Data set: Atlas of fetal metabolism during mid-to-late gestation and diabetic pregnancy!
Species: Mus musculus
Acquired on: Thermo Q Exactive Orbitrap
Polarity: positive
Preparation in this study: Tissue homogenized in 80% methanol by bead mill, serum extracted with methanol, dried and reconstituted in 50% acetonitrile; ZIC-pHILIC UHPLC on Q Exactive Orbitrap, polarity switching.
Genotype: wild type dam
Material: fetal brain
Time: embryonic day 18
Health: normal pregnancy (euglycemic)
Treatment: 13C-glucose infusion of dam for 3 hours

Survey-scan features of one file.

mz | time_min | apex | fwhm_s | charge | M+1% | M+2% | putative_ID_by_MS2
171.1488 | 0.24 | 2.7e5 | 34 | - | - | - |
532.3541 | 1.37 | 1.8e6 | 9 | 1 | 34 | - |
590.3594 | 1.37 | 1.8e6 | 9 | - | - | - |
518.3384 | 1.37 | 4.9e5 | 18 | - | - | - |
509.2784 | 1.37 | 3.1e5 | 30 | - | - | - |
504.3229 | 1.42 | 3.2e7 | 15 | 1 | 31 | 5 |
654.3307 | 1.42 | 2.3e6 | 15 | 1 | 39 | - |
487.2957 | 1.42 | 8.3e5 | 18 | 1 | 34 | - |
638.3361 | 1.42 | 7.8e5 | 18 | - | - | - |
680.4790 | 1.42 | 3.9e5 | 24 | - | - | - |
801.5505 | 1.42 | 3.0e5 | 21 | - | - | - |
672.3412 | 1.42 | 2.4e5 | 18 | - | - | - |
904.5885 | 1.42 | 2.3e5 | 15 | - | - | - |
419.3147 | 1.42 | 2.0e5 | 257 | - | - | - |
806.5676 | 1.48 | 1.4e6 | 21 | 1 | 51 | - |
836.5418 | 1.48 | 6.6e5 | 18 | 1 | 47 | 22 |
804.5517 | 1.48 | 4.1e5 | 21 | 1 | 57 | - |
447.3460 | 1.48 | 3.4e5 | 21 | 1 | 36 | - |
834.5979 | 1.48 | 3.1e5 | 27 | 1 | 65 | - |
732.5522 | 1.52 | 1.4e7 | 27 | 1 | 44 | - |
758.5679 | 1.52 | 4.4e6 | 27 | 1 | 43 | - |
730.5367 | 1.52 | 3.7e6 | 24 | 1 | 44 | - |
768.5683 | 1.52 | 2.7e6 | 21 | 1 | 44 | 21 |
782.5677 | 1.52 | 2.6e6 | 27 | 1 | 54 | - |
282.4000 | 1.52 | 2.1e6 | 24 | 1 | 18 | - |
808.5831 | 1.52 | 1.4e6 | 21 | 1 | 56 | - |
502.3153 | 1.52 | 1.1e6 | 24 | 1 | 45 | - |
786.5996 | 1.52 | 1.0e6 | 30 | 1 | 51 | - |
282.2323 | 1.52 | 9.4e5 | 21 | - | - | - |
780.5524 | 1.52 | 8.5e5 | 21 | 1 | 49 | - |
81.3941 | 1.52 | 8.3e5 | 21 | - | - | - |
338.3409 | 1.52 | 8.0e5 | 27 | 1 | 23 | - |
810.5986 | 1.52 | 7.7e5 | 27 | 1 | 36 | 22 | PC 38:4, C46H84NO8P [M+H]+
282.3465 | 1.52 | 5.8e5 | 24 | - | - | - |
728.5211 | 1.52 | 5.4e5 | 24 | 1 | 42 | - |
832.5837 | 1.52 | 4.8e5 | 21 | 1 | 48 | - |
84.5086 | 1.52 | 4.7e5 | 15 | - | - | - |
280.3839 | 1.52 | 4.5e5 | 24 | - | - | - |
754.5365 | 1.52 | 4.2e5 | 27 | 1 | 36 | - |
301.3206 | 1.52 | 4.1e5 | 33 | - | - | - |
766.5537 | 1.52 | 4.0e5 | 24 | 1 | 51 | - |
702.5052 | 1.52 | 3.7e5 | 21 | - | - | - |
918.5769 | 1.52 | 3.4e5 | 18 | - | - | - |
81.5056 | 1.52 | 3.1e5 | 24 | - | - | - |
748.5260 | 1.52 | 2.9e5 | 30 | 1 | 51 | - |
396.3103 | 1.52 | 2.8e5 | 21 | - | - | - |
482.4045 | 1.52 | 2.7e5 | 15 | - | - | - |
902.5767 | 1.52 | 2.5e5 | 21 | 1 | 68 | - |
78.5035 | 1.52 | 2.3e5 | 24 | - | - | - |
563.4199 | 1.52 | 2.3e5 | 18 | - | - | - |
778.5363 | 1.52 | 2.1e5 | 24 | - | - | - |
792.5521 | 1.52 | 2.1e5 | 21 | - | - | - |
81.1701 | 1.52 | 2.1e5 | 24 | - | - | - |
557.5034 | 1.52 | 1.9e5 | 24 | - | - | - |
384.7713 | 1.52 | 1.9e5 | 21 | - | - | - |
496.4198 | 1.52 | 1.9e5 | 27 | - | - | - |
760.5833 | 1.57 | 9.3e6 | 27 | 1 | 47 | 15 | PC 34:1, C42H82NO8P [M+H]+
706.5367 | 1.57 | 4.4e6 | 24 | 1 | 42 | 12 | PC 30:0, C38H76NO8P [M+H]+
704.5210 | 1.57 | 3.2e6 | 21 | 1 | 40 | - |
282.3284 | 1.57 | 2.7e6 | 18 | 1 | 19 | - |
310.3097 | 1.57 | 1.9e6 | 30 | 1 | 21 | - |
591.5810 | 1.57 | 1.8e6 | 24 | 1 | 44 | - |
327.3363 | 1.57 | 9.4e5 | 55 | 1 | 24 | - |
593.5974 | 1.57 | 9.3e5 | 24 | 1 | 52 | - |
678.5052 | 1.57 | 9.0e5 | 24 | 1 | 39 | 14 |
756.5519 | 1.57 | 7.7e5 | 21 | 1 | 52 | - |
312.3252 | 1.57 | 6.9e5 | 24 | 1 | 22 | - |
280.3126 | 1.57 | 6.7e5 | 18 | - | - | - |
619.6119 | 1.57 | 6.2e5 | 21 | 1 | 62 | - |
282.2528 | 1.57 | 5.7e5 | 30 | - | - | - |
764.5205 | 1.57 | 4.5e5 | 21 | 1 | 67 | - |
198.1850 | 1.57 | 4.4e5 | 24 | - | - | - |
199.1690 | 1.57 | 4.3e5 | 24 | - | - | - |
394.3519 | 1.57 | 4.2e5 | 21 | - | - | - |
323.3050 | 1.57 | 3.6e5 | 27 | - | - | - |
282.2096 | 1.57 | 3.3e5 | 21 | - | - | - |
488.3575 | 1.57 | 3.3e5 | 21 | - | - | - |
466.1745 | 1.57 | 3.0e5 | 18 | - | - | - |
170.1173 | 1.57 | 2.9e5 | 24 | - | - | - |
72.0441 | 1.57 | 2.8e5 | 24 | - | - | - |
364.3413 | 1.57 | 2.5e5 | 21 | - | - | - |
589.5651 | 1.57 | 2.4e5 | 24 | - | - | - |
83.0851 | 1.57 | 2.4e5 | 27 | - | - | - |
526.4306 | 1.57 | 2.4e5 | 15 | - | - | - |
568.5832 | 1.57 | 2.3e5 | 27 | - | - | - |
400.3050 | 1.57 | 2.2e5 | 24 | - | - | - |
408.3677 | 1.57 | 2.1e5 | 21 | - | - | - |
468.1902 | 1.57 | 2.1e5 | 24 | - | - | - |
576.4098 | 1.57 | 2.0e5 | 15 | - | - | - |
532.3839 | 1.57 | 1.9e5 | 24 | - | - | - |
282.2783 | 1.62 | 3.8e8 | 30 | 1 | 19 | 2 |
563.5500 | 1.62 | 1.6e8 | 24 | 1 | 40 | - |
280.2631 | 1.62 | 9.8e7 | 27 | 1 | 20 | 3 |
561.5345 | 1.62 | 3.5e7 | 24 | 1 | 41 | - |
537.5345 | 1.62 | 2.5e7 | 24 | 1 | 38 | 6 | C34H69N2O2+
299.3050 | 1.62 | 2.2e7 | 30 | 1 | 20 | 2 | C18H39N2O+
565.5650 | 1.62 | 1.8e7 | 24 | 1 | 39 | 7 |
284.2940 | 1.62 | 1.5e7 | 33 | 1 | 18 | 2 |
297.2894 | 1.62 | 1.3e7 | 27 | 1 | 20 | - |
298.2735 | 1.62 | 3.5e6 | 24 | 1 | 18 | - |
263.2365 | 1.62 | 3.1e6 | 27 | 1 | 20 | 3 | C18H31O+
559.5190 | 1.62 | 3.0e6 | 24 | 1 | 38 | - |
265.2520 | 1.62 | 2.1e6 | 30 | 1 | 18 | - |
387.1923 | 1.62 | 8.3e5 | 21 | 1 | 17 | - |
70.5689 | 1.62 | 7.3e5 | 33 | - | - | - |
247.2416 | 1.62 | 5.4e5 | 33 | - | - | - |
703.5739 | 1.62 | 4.8e5 | 24 | 1 | 35 | - |
243.1825 | 1.62 | 4.4e5 | 24 | - | - | - |
444.3311 | 1.62 | 3.6e5 | 15 | - | - | - |
564.1993 | 1.62 | 3.5e5 | 27 | - | - | - |
438.3783 | 1.62 | 3.3e5 | 21 | - | - | - |
270.2422 | 1.62 | 3.2e5 | 24 | - | - | - |
140.8856 | 1.62 | 3.2e5 | 24 | - | - | - |
564.9160 | 1.62 | 2.7e5 | 24 | - | - | - |
350.3257 | 1.62 | 2.7e5 | 27 | - | - | - |
341.3156 | 1.62 | 2.6e5 | 27 | - | - | - |
295.2736 | 1.62 | 2.3e5 | 27 | - | - | - |
561.1840 | 1.62 | 2.2e5 | 27 | - | - | - |
279.1590 | 1.62 | 2.2e5 | 36 | - | - | - |
718.5374 | 1.62 | 2.0e5 | 30 | - | - | - |
256.1543 | 1.62 | 2.0e5 | 36 | - | - | - |
380.3365 | 1.62 | 2.0e5 | 24 | - | - | - |
256.2631 | 1.67 | 2.3e7 | 30 | 1 | 17 | 1 |
404.2061 | 1.67 | 4.1e6 | 21 | 1 | 23 | - | C22H30NO6+
278.2475 | 1.67 | 2.9e6 | 27 | 1 | 19 | 23 |
535.5190 | 1.67 | 2.7e6 | 24 | 1 | 40 | - |
296.2577 | 1.67 | 2.2e6 | 24 | 1 | 20 | - |
282.2947 | 1.67 | 2.0e6 | 30 | 1 | 17 | - |
282.3354 | 1.67 | 1.5e6 | 12 | - | - | - |
511.5191 | 1.67 | 1.3e6 | 27 | 1 | 31 | - |
304.2603 | 1.67 | 1.3e6 | 45 | 1 | 16 | - |
387.1793 | 1.67 | 1.1e6 | 21 | 1 | 25 | - |
294.2422 | 1.67 | 1.0e6 | 27 | - | - | - |
404.2189 | 1.67 | 9.3e5 | 18 | 1 | 21 | - |
563.5961 | 1.67 | 8.7e5 | 27 | - | - | - |
325.3206 | 1.67 | 6.6e5 | 39 | 1 | 24 | - |
282.3087 | 1.67 | 6.2e5 | 24 | - | - | - |
245.2260 | 1.67 | 5.6e5 | 27 | 1 | 23 | - |
563.5860 | 1.67 | 5.4e5 | 24 | - | - | - |
282.2434 | 1.67 | 5.2e5 | 30 | 1 | 31 | - |
302.2449 | 1.67 | 4.7e5 | 40 | - | - | - |
273.2898 | 1.67 | 4.2e5 | 30 | - | - | - |
282.3192 | 1.67 | 4.1e5 | 21 | - | - | - |
280.2760 | 1.67 | 3.9e5 | 24 | - | - | - |
310.2370 | 1.67 | 3.8e5 | 21 | - | - | - |
280.3189 | 1.67 | 3.6e5 | 12 | - | - | - |
91.2865 | 1.67 | 2.9e5 | 24 | - | - | - |
212.2005 | 1.67 | 2.7e5 | 30 | - | - | - |
668.4635 | 1.67 | 2.5e5 | 21 | - | - | - |
403.1746 | 1.67 | 2.5e5 | 15 | - | - | - |
316.3202 | 1.67 | 2.2e5 | 24 | - | - | - |
563.6348 | 1.67 | 2.1e5 | 27 | - | - | - |
228.2318 | 1.73 | 1.8e6 | 27 | 1 | 15 | - | C14H30NO+
509.5033 | 1.73 | 1.6e6 | 21 | 1 | 38 | - |
316.2839 | 1.73 | 1.5e6 | 21 | 1 | 22 | - | C18H38NO3+
200.2007 | 1.73 | 1.2e6 | 18 | - | - | - |
314.2683 | 1.73 | 9.9e5 | 21 | 1 | 30 | - |
524.3703 | 1.73 | 8.5e5 | 24 | 1 | 30 | - |
288.2888 | 1.73 | 7.4e5 | 27 | - | - | - |
481.4718 | 1.73 | 7.3e5 | 15 | 1 | 38 | - |
219.1869 | 1.73 | 6.2e5 | 21 | - | - | - |
540.5543 | 1.73 | 5.8e5 | 27 | - | - | - |
292.2265 | 1.73 | 3.5e5 | 24 | - | - | - |
482.3237 | 1.73 | 3.1e5 | 24 | - | - | - |
184.1694 | 1.73 | 2.7e5 | 33 | - | - | - |
328.2476 | 1.73 | 2.7e5 | 24 | - | - | - |
563.9172 | 1.73 | 2.6e5 | 27 | - | - | - |
419.1692 | 1.73 | 2.5e5 | 18 | - | - | - |
428.3730 | 1.73 | 1.9e5 | 15 | - | - | - |
258.2787 | 1.78 | 7.3e6 | 21 | 1 | 17 | - |
163.1326 | 1.78 | 6.4e6 | 15 | - | - | - |
496.3388 | 1.78 | 3.9e6 | 24 | 1 | 27 | 6 | LPC 16:0, C24H50NO7P [M+H]+
180.1591 | 1.78 | 2.1e6 | 15 | 1 | 7 | - |
282.1485 | 1.78 | 1.6e6 | 21 | - | - | - |
522.3547 | 1.78 | 7.2e5 | 27 | 1 | 37 | - |
312.2525 | 1.78 | 6.1e5 | 24 | - | - | - |
400.3414 | 1.78 | 4.4e5 | 24 | 1 | 38 | - |
292.2396 | 1.78 | 3.9e5 | 21 | - | - | - |
494.3233 | 1.78 | 3.9e5 | 21 | - | - | - |
454.2921 | 1.78 | 3.4e5 | 21 | - | - | - |
276.2321 | 1.78 | 3.2e5 | 24 | - | - | - |
172.1693 | 1.78 | 3.2e5 | 18 | - | - | - |
426.3568 | 1.78 | 3.1e5 | 21 | - | - | - |
142.1225 | 1.78 | 2.0e5 | 42 | - | - | - |
186.1486 | 1.82 | 5.6e5 | 15 | - | - | - |
264.2086 | 1.82 | 3.8e5 | 18 | - | - | - |
212.1643 | 1.82 | 3.3e5 | 21 | - | - | - |
295.2454 | 1.82 | 2.0e5 | 24 | - | - | - |
272.2580 | 1.82 | 2.0e5 | 18 | - | - | - |
230.2476 | 1.87 | 1.6e7 | 18 | 1 | 15 | 1 |
241.1906 | 1.87 | 2.8e6 | 15 | 1 | 17 | - |
172.1329 | 1.87 | 1.1e6 | 21 | 1 | 13 | - |
171.1489 | 1.87 | 3.5e5 | 1094 | - | - | - |
468.3073 | 1.87 | 2.4e5 | 15 | - | - | - |
372.3100 | 1.87 | 2.2e5 | 18 | - | - | - |
469.1745 | 1.87 | 2.0e5 | 12 | - | - | - |
193.1431 | 1.87 | 1.9e5 | 9 | - | - | - |
135.1015 | 1.92 | 5.8e6 | 9 | 1 | 5 | - |
152.1279 | 1.92 | 1.4e6 | 15 | - | - | - |
533.3245 | 1.92 | 1.2e6 | 12 | 1 | 30 | - |
